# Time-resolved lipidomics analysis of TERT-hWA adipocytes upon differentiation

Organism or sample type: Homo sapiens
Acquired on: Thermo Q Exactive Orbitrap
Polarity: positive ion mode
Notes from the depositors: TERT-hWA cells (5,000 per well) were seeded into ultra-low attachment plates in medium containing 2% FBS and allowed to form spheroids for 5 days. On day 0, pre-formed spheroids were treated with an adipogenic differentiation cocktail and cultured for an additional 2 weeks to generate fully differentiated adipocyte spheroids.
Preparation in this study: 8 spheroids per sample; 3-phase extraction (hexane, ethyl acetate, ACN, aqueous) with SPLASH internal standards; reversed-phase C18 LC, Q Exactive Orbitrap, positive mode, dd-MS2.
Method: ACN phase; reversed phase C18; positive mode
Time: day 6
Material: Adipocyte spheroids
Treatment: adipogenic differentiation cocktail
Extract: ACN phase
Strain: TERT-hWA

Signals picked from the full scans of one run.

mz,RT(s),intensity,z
340.2848,162,2.2e4,-
537.1672,162,2.1e4,-
298.2456,162,1.9e4,-
331.2245,164,1.4e5,-
354.3007,164,1.3e5,-
326.2692,164,1.3e5,-
306.8520,164,1.1e5,-
430.8544,164,2.5e4,-
323.1906,164,2.2e4,-
376.2334,164,2.0e4,-
488.7985,164,2.0e4,-
452.3585,167,1.5e5,-
517.3897,167,8.3e4,-
298.3472,167,5.8e4,-
561.4156,170,1.4e5,-
576.3785,170,1.2e5,-
532.3523,170,1.1e5,-
452.3377,170,1.1e5,-
664.4313,170,7.3e4,-
515.3845,170,7.0e4,-
516.3895,170,4.2e4,-
560.8728,170,2.7e4,-
604.7910,170,1.7e4,-
415.1866,172,6.3e4,-
508.3421,172,4.8e4,-
472.3645,172,2.8e4,-
326.2545,172,1.9e4,-
290.2330,172,1.7e4,-
380.1990,175,4.6e4,-
418.3534,175,4.6e4,-
746.5631,175,4.0e4,-
436.3640,175,3.0e4,-
538.8002,175,2.4e4,-
496.8268,175,2.3e4,-
355.2820,175,2.2e4,-
378.3006,178,5.6e4,-
619.4452,178,3.3e4,-
385.1543,178,3.2e4,-
428.3377,178,3.1e4,-
252.0504,178,3.0e4,-
